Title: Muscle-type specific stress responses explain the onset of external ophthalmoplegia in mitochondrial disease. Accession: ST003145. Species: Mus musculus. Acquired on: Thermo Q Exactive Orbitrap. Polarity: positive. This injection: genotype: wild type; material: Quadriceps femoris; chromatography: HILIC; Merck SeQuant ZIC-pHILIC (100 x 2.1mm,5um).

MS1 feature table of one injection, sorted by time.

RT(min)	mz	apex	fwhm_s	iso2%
3.55	241.155	3.3e5	25	-
3.55	215.126	3.2e5	25	-
3.56	309.227	4.1e5	32	-
3.56	193.134	2.3e5	12	-
3.56	214.253	9.8e4	7	-
3.58	193.144	4.9e5	27	-
3.58	303.200	4.7e5	8	-
3.58	210.170	1.5e5	26	-
3.58	256.165	1.2e5	5	-
3.58	60.056	1.1e5	11	-
3.58	240.142	1.0e5	9	-
3.58	222.095	9.8e4	7	-
3.60	144.982	2.1e6	7	-
3.60	114.091	1.5e6	9	-
3.60	146.980	1.1e6	6	-
3.60	244.263	5.7e5	11	-
3.60	195.123	5.1e5	14	-
3.60	138.066	4.9e5	22	-
3.60	273.167	4.6e5	43	-
3.60	318.264	1.1e5	6	-
3.62	190.180	1.3e6	7	-
3.62	251.185	9.3e5	26	-
3.62	74.071	5.3e5	20	-
3.62	326.254	4.8e5	12	-
3.64	182.154	1.7e6	6	-
3.64	232.191	1.5e6	6	-
3.64	261.121	9.9e5	6	-
3.64	402.233	8.5e5	6	-
3.64	97.040	6.4e5	62	-
3.64	381.384	6.4e5	8	-
3.64	290.106	5.5e5	5	-
3.64	182.118	5.1e5	9	-
3.64	146.118	3.3e5	7	-
3.64	62.059	3.3e5	8	-
3.64	86.096	2.4e5	3	-
3.66	85.065	2.4e6	6	-
3.66	162.058	2.4e6	5	-
3.66	275.110	2.3e6	6	-
3.66	186.149	2.2e6	5	-
3.66	358.207	2.0e6	5	-
3.66	253.128	1.8e6	5	-
3.66	62.060	1.8e6	6	-
3.66	80.049	1.4e6	42	-
3.66	319.136	1.2e6	3	-
3.66	57.070	1.2e6	6	-
3.66	189.124	9.9e5	5	-
3.66	251.136	9.4e5	6	-
3.66	201.875	9.0e5	6	-
3.66	170.118	8.7e5	9	-
3.66	288.217	8.7e5	5	-
3.66	286.176	8.5e5	5	-
3.66	332.243	7.4e5	6	-
3.66	58.065	7.1e5	6	-
3.66	188.128	6.8e5	7	-
3.66	146.081	6.7e5	62	-
3.66	206.175	5.8e5	7	-
3.66	178.159	5.6e5	7	-
3.66	202.410	5.1e5	6	-
3.66	57.069	4.7e5	7	-
3.66	119.060	4.6e5	8	-
3.66	59.049	4.1e5	7	-
3.66	113.071	3.6e5	5	-
3.66	204.123	3.6e5	8	-
3.66	154.050	3.0e5	8	-
3.66	128.071	3.0e5	9	-
3.66	140.071	2.8e5	12	-
3.66	182.081	2.4e5	13	-
3.66	152.107	2.2e5	8	-
3.68	175.048	1.3e6	6	-
3.68	304.212	9.7e5	7	-
3.68	105.042	9.4e5	62	-
3.68	286.111	8.6e5	6	-
3.68	203.139	8.3e5	5	-
3.68	79.042	8.1e5	6	-
3.68	184.170	6.6e5	8	-
3.68	164.082	5.9e5	6	-
3.68	161.092	5.5e5	7	-
3.68	180.102	5.3e5	9	-
3.68	128.107	5.1e5	6	-
3.68	402.212	4.9e5	7	-
3.68	86.060	4.8e5	18	-
3.68	136.039	4.5e5	7	-
3.68	106.029	3.8e5	6	-
3.68	78.034	3.6e5	9	-
3.68	136.062	2.9e5	8	-
3.68	84.064	2.7e5	46	-
3.70	221.051	1.1e6	5	-
3.70	229.116	3.8e5	5	-
3.70	138.091	3.0e5	8	-
3.72	231.084	2.1e6	6	-
3.72	171.993	1.2e6	5	-
3.72	124.076	7.9e5	5	-
3.72	127.087	7.8e5	6	-
3.72	171.063	7.6e5	8	-
3.72	130.958	4.4e5	35	-
3.72	548.865	2.6e5	25	-
3.74	70.042	2.6e6	6	-
3.74	207.134	1.4e6	7	-
3.74	226.129	1.1e6	7	-
3.74	60.045	7.8e5	8	-
